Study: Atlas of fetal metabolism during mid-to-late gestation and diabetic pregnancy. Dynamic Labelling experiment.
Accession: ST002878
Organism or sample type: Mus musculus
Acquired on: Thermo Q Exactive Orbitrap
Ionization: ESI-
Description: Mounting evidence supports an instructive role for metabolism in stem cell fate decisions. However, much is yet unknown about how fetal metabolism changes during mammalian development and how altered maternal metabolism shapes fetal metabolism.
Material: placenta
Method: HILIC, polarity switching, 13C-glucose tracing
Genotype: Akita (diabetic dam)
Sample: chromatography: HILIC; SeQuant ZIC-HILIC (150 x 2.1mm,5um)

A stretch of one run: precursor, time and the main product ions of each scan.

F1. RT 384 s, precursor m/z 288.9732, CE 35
(79.9558, 4)
(124.0058, 100)
(126.0016, 36)
(126.0101, 5)

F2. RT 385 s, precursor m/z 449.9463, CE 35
(79.9557, 3)
(124.0058, 100)

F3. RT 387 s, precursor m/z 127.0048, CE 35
(50.0635, 4)
(57.0330, 25)
(58.9924, 94)
(67.0174, 51)
(68.9942, 100)
(71.0123, 9)
(83.0124, 8)
(85.0281, 13)

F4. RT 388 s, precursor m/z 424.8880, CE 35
(79.9557, 5)
(124.0058, 100)

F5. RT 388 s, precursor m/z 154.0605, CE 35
(67.0285, 2)
(72.0075, 6)
(80.0365, 3)
(81.0400, 1)
(81.0443, 6)
(93.0443, 36)
(108.0551, 7)
(109.0391, 3)
(110.0708, 14)
(118.0394, 2)
(136.0500, 5)
(137.0340, 34)
(151.0371, 1)
(154.0605, 100)

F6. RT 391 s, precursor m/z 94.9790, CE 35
(76.9685, 100)
(94.9791, 46)

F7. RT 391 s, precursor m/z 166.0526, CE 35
(79.9557, 36)
(80.9635, 3)
(166.0527, 100)

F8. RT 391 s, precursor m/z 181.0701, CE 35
(59.0123, 21)
(69.0331, 3)
(71.0123, 76)
(72.9915, 6)
(73.0279, 26)
(83.0123, 4)
(85.0279, 16)
(87.0072, 6)
(89.0228, 78)
(91.0382, 3)
(97.0279, 6)
(101.0228, 83)
(103.0384, 2)
(113.0227, 11)
(115.0385, 5)
(119.0333, 14)
(121.0488, 3)
(125.0089, 4)
(131.0333, 6)
(149.0439, 3)
(161.0443, 3)
(163.0593, 12)
(181.0701, 100)

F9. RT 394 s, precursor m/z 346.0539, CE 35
(78.9575, 100)
(96.9681, 36)
(134.0456, 16)
(138.9786, 3)
(150.9785, 6)
(192.9890, 2)
(211.0000, 3)
(346.0544, 4)

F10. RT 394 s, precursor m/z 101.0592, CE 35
(59.0124, 100)
(73.0281, 40)
(75.0079, 44)

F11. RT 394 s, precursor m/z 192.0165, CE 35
(72.0075, 7)
(80.0364, 27)
(81.0442, 48)
(82.0156, 7)
(108.0550, 6)
(112.0261, 19)
(192.0165, 100)

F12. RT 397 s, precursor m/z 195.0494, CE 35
(56.9943, 3)
(59.0123, 5)
(71.0123, 8)
(72.9917, 8)
(75.0072, 100)
(85.0278, 6)
(87.0071, 14)
(89.0227, 10)
(97.0027, 9)
(99.0071, 14)
(101.0229, 4)
(111.0071, 3)
(129.0177, 39)
(138.9400, 3)
(141.0175, 2)
(156.9508, 2)
(159.0283, 14)
(177.0390, 8)
(195.0494, 65)

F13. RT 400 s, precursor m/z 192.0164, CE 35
(72.9915, 7)
(77.0294, 7)
(78.9575, 100)
(79.0161, 7)
(85.0278, 7)
(154.9580, 10)
(155.2046, 8)
(169.1149, 8)

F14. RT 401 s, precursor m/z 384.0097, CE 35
(78.9575, 19)
(96.9681, 2)
(134.0456, 100)
(138.9786, 4)
(192.9893, 4)
(210.9995, 2)

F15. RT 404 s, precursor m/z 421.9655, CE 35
(78.9575, 7)
(134.0456, 100)

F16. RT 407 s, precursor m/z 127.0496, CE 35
(57.0331, 8)
(58.9924, 100)
(67.0175, 22)
(68.9942, 77)
(71.0123, 17)
(72.9914, 7)
(85.0279, 12)
(85.0645, 6)
(111.0451, 5)

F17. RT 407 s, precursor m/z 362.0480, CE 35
(87.0072, 7)
(88.0387, 2)
(116.0337, 100)
(203.9718, 3)

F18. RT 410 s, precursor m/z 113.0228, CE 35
(59.0123, 16)
(71.0124, 47)
(71.0487, 27)
(87.0073, 100)
(109.8543, 10)

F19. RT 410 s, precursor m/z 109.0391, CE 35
(51.1907, 13)
(51.8294, 15)
(60.8926, 15)
(69.8659, 19)
(70.4198, 20)
(83.0123, 100)
(83.0490, 30)

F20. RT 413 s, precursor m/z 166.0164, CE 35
(68.9942, 23)
(72.0076, 3)
(74.0224, 8)
(79.9558, 100)
(80.9559, 11)
(80.9636, 53)
(81.0204, 3)
(81.9630, 5)
(81.9677, 2)
(89.0414, 9)
(100.0389, 9)
(102.0542, 4)
(118.0395, 4)
(122.0204, 3)
(127.0495, 19)
(128.0337, 11)
(136.0054, 6)
(137.0100, 18)
(137.9843, 3)
(150.0156, 39)

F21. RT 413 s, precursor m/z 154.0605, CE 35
(67.0286, 3)
(72.0076, 7)
(80.0364, 2)
(81.0442, 6)
(93.0443, 38)
(108.0550, 6)
(109.0389, 3)
(110.0707, 14)
(112.0258, 1)
(118.0395, 2)
(136.0498, 5)
(137.0340, 36)
(151.0368, 1)
(154.0605, 100)

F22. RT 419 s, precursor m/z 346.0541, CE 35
(78.9575, 100)
(96.9680, 35)
(134.0455, 16)
(138.9783, 2)
(150.9785, 5)
(210.9999, 2)
(346.0540, 4)

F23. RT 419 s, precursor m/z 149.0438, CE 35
(59.0123, 18)
(71.0122, 43)
(73.0462, 13)
(74.0224, 19)
(76.9683, 16)
(78.9574, 22)
(89.0229, 20)
(89.0412, 38)
(90.0173, 11)
(94.9790, 10)
(103.0578, 17)
(104.0611, 78)
(105.0645, 100)
(131.0437, 100)

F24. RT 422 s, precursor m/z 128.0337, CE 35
(82.0283, 3)
(128.0337, 100)

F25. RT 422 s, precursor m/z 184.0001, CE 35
(98.0232, 1)
(100.0389, 5)
(128.0343, 1)
(128.0535, 1)
(165.9896, 3)
(184.0002, 100)

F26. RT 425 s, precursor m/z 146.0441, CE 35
(102.0545, 100)
(128.0337, 50)
(146.0442, 41)

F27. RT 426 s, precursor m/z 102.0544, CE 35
(76.9492, 1)
(84.0442, 1)
(92.7398, 1)
(102.0544, 100)

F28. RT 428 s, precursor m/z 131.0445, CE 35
(61.2090, 28)
(63.8641, 30)
(67.3637, 27)
(67.8431, 28)
(70.3838, 31)
(78.9576, 65)
(89.0419, 41)
(104.1956, 31)
(107.3296, 31)
(115.9189, 100)

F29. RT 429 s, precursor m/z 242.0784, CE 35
(50.9247, 3)
(54.0547, 4)
(74.0224, 6)
(78.9574, 100)
(88.0388, 60)
(115.9723, 4)
(130.0599, 6)
(145.0591, 7)
(152.9942, 13)
(168.0416, 41)
(169.0451, 50)

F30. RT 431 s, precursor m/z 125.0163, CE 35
(57.9742, 7)
(78.9574, 2)
(98.0054, 100)
(125.0162, 35)

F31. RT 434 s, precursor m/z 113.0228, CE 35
(59.0123, 14)
(71.0123, 100)
(71.0487, 30)
(86.0314, 14)
(87.0071, 13)
(87.0343, 10)

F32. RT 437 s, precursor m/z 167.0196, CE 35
(61.0190, 5)
(66.9177, 5)
(68.9943, 67)
(74.0224, 24)
(78.9576, 37)
(79.9558, 100)
(80.9553, 12)
(80.9637, 24)
(89.0414, 16)
(114.9559, 5)
(118.0397, 8)
(123.8726, 5)
(136.0506, 8)
(137.0090, 8)
(167.0213, 30)

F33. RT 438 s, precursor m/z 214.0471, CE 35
(78.9575, 69)
(140.0102, 100)
(152.9942, 24)
(171.0049, 2)
(214.0473, 38)

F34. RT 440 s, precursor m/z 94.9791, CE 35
(76.9685, 100)
(94.9790, 50)

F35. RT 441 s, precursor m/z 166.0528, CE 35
(79.9558, 40)
(80.9636, 6)
(136.0057, 2)
(166.0528, 100)

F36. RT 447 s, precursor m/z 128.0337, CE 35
(69.1436, 1)
(82.0283, 3)
(128.0337, 100)

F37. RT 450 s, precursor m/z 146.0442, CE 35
(102.0544, 100)
(128.0337, 50)
(146.0442, 40)

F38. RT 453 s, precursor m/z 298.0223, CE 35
(78.9575, 100)
(96.9681, 14)

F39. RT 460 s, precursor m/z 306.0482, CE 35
(78.9575, 100)
(96.9680, 52)
(110.0342, 20)
(124.9538, 11)
(128.0336, 20)
(143.0444, 46)
(159.8347, 12)
(166.0531, 13)
(167.0446, 13)
(176.9936, 12)
(195.0052, 31)

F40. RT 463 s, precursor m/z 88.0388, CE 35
(59.9725, 1)
(72.8825, 1)
(88.0388, 100)

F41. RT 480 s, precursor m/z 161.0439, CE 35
(56.9944, 83)
(76.0199, 15)
(78.9577, 24)
(96.9647, 100)
(122.9660, 99)
(140.9760, 85)

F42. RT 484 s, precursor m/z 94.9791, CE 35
(76.9685, 100)
(94.9791, 46)

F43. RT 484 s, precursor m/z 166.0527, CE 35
(79.9558, 37)
(80.9636, 3)
(122.0231, 1)
(166.0528, 100)

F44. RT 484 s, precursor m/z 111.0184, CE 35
(57.8926, 3)
(78.9575, 9)
(83.0123, 9)
(83.0488, 3)
(111.0183, 100)

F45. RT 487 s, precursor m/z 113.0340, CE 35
(68.9942, 82)
(69.0332, 18)
(85.0279, 100)
(113.0341, 25)

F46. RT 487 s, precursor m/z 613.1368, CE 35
(78.9575, 100)
(96.9681, 59)
(138.9785, 8)
(150.9786, 5)
(181.0602, 3)
(210.9996, 7)
(279.0372, 4)
(322.0431, 64)

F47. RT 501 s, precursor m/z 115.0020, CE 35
(71.0123, 100)
(71.0486, 6)
(115.0020, 14)

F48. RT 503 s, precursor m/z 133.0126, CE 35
(71.0123, 44)
(72.9916, 9)
(89.0228, 8)
(115.0021, 100)
(133.0126, 41)

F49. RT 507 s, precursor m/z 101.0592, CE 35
(55.9889, 1)
(56.9944, 8)
(60.9917, 5)
(71.0123, 2)
(79.1086, 1)
(101.0592, 100)

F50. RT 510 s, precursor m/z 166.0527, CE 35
(79.9558, 36)
(80.9636, 3)
(166.0528, 100)

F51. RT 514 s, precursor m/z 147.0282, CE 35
(68.9944, 37)
(75.0072, 47)
(84.9581, 39)
(85.0278, 75)
(87.0070, 73)
(129.0176, 65)
(147.0276, 100)
